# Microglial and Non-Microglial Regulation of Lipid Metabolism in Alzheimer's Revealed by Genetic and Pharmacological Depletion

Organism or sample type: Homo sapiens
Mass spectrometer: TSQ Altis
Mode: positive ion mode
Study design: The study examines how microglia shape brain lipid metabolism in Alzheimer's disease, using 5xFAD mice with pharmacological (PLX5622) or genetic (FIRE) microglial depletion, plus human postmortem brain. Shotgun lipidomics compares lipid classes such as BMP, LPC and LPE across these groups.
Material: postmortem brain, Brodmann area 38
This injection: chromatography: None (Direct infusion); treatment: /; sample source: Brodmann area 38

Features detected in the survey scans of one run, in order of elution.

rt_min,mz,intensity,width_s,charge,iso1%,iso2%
5.22,777.4,6.1e5,9,-,-,-
5.22,772.2,4.1e5,10,-,-,-
5.22,601.2,4.0e5,15,-,-,-
5.22,853.8,3.1e5,10,-,-,-
5.22,865.7,3.0e5,292,-,-,-
5.22,649.6,2.9e5,15,-,-,-
5.22,864.6,2.9e5,277,-,-,-
5.24,991.2,4.4e5,4,1,52,-
5.24,637.0,3.5e5,8,-,-,-
5.24,670.9,3.4e5,257,-,-,-
5.25,700.8,3.9e5,8,-,-,-
5.25,688.5,3.7e5,22,-,-,-
5.25,640.4,3.6e5,58,1,67,-
5.25,944.0,3.4e5,7,-,-,-
5.25,649.1,3.3e5,278,-,-,-
5.25,613.6,2.9e5,16,-,-,-
5.25,616.3,2.9e5,18,-,-,-
5.26,714.1,4.8e5,11,-,-,-
5.26,719.4,4.7e5,8,-,-,-
5.26,718.6,4.3e5,285,-,-,-
5.26,915.3,3.5e5,260,-,-,-
5.26,617.1,3.1e5,10,-,-,-
5.26,895.4,2.9e5,292,-,-,-
5.26,944.4,2.9e5,14,-,-,-
5.28,703.1,7.4e5,3,1,59,-
5.28,896.8,3.3e5,4,-,-,-
5.28,652.1,3.2e5,6,-,-,-
5.28,884.7,3.2e5,292,1,88,-
5.29,752.6,1.9e6,16,-,-,-
5.29,880.4,4.8e5,12,1,57,-
5.29,672.9,3.6e5,14,-,-,-
5.29,879.8,3.1e5,5,-,-,-
5.29,811.0,3.1e5,7,-,-,-
5.29,889.5,2.9e5,291,-,-,-
5.30,675.1,4.3e5,17,-,-,-
5.32,823.6,6.4e5,6,-,-,-
5.32,824.6,5.9e5,14,-,-,-
5.32,709.1,5.4e5,12,-,-,-
5.32,611.7,3.7e5,27,-,-,-
5.32,688.8,3.4e5,23,-,-,-
5.32,936.8,3.3e5,6,-,-,-
5.32,610.7,3.1e5,20,-,-,-
5.33,625.3,1.0e6,9,-,-,-
5.33,624.4,8.2e5,3,-,-,-
5.33,606.3,4.2e5,66,-,-,-
5.33,647.0,3.2e5,18,-,-,-
5.34,747.2,8.2e5,6,1,72,-
5.34,910.5,4.2e5,10,-,-,-
5.34,733.5,4.1e5,18,-,-,-
5.34,671.5,3.9e5,266,-,-,-
5.34,655.7,3.5e5,275,-,-,-
5.34,744.8,3.4e5,8,-,-,-
5.34,725.7,3.3e5,8,-,-,-
5.34,612.1,3.2e5,14,-,-,-
5.34,878.0,3.1e5,26,-,-,-
5.36,870.5,5.0e5,12,-,-,-
5.36,700.4,4.1e5,16,-,-,-
5.36,670.1,3.9e5,6,-,-,-
5.36,951.7,3.8e5,14,-,-,-
5.36,600.8,3.3e5,9,-,-,-
5.36,716.0,3.3e5,9,-,-,-
5.36,878.5,3.1e5,294,-,-,-
5.36,677.6,3.1e5,19,-,-,-
5.36,950.7,3.0e5,22,-,-,-
5.36,659.1,2.9e5,27,-,-,-
5.37,674.6,4.7e5,20,-,-,-
5.37,605.1,4.0e5,269,-,-,-
5.37,885.4,3.8e5,26,-,-,-
5.37,726.6,3.7e5,5,-,-,-
5.37,890.5,3.5e5,29,-,-,-
5.37,829.0,3.3e5,28,-,-,-
5.37,615.6,3.3e5,15,-,-,-
5.37,942.6,3.1e5,52,-,-,-
5.37,650.8,2.9e5,5,-,-,-
5.38,638.9,4.7e5,22,-,-,-
5.38,673.3,4.1e5,294,-,-,-
5.38,622.4,3.7e5,30,-,-,-
5.38,603.7,3.4e5,8,-,-,-
5.38,626.9,3.3e5,17,-,-,-
5.38,859.5,3.1e5,287,-,-,-
5.40,633.9,4.4e5,6,-,-,-
5.40,717.6,3.3e5,21,-,-,-
5.40,663.6,3.3e5,34,-,-,-
5.40,665.5,3.1e5,13,-,-,-
5.40,720.0,3.1e5,8,-,-,-
5.41,670.5,4.8e5,8,-,-,-
5.41,727.0,4.1e5,6,-,-,-
5.41,664.6,3.8e5,41,-,-,-
5.41,862.8,3.3e5,23,-,-,-
5.41,845.1,3.3e5,8,-,-,-
5.41,617.7,3.1e5,26,-,-,-
5.42,656.1,5.0e5,11,-,-,-
5.42,746.7,4.2e5,12,-,-,-
5.42,656.9,3.8e5,9,-,-,-
5.42,829.9,3.0e5,29,-,-,-
5.44,630.7,4.0e5,22,-,-,-
5.44,675.8,3.9e5,5,-,-,-
5.44,821.2,3.9e5,5,-,-,-
5.44,619.7,3.8e5,10,-,-,-
5.44,687.2,3.4e5,304,-,-,-
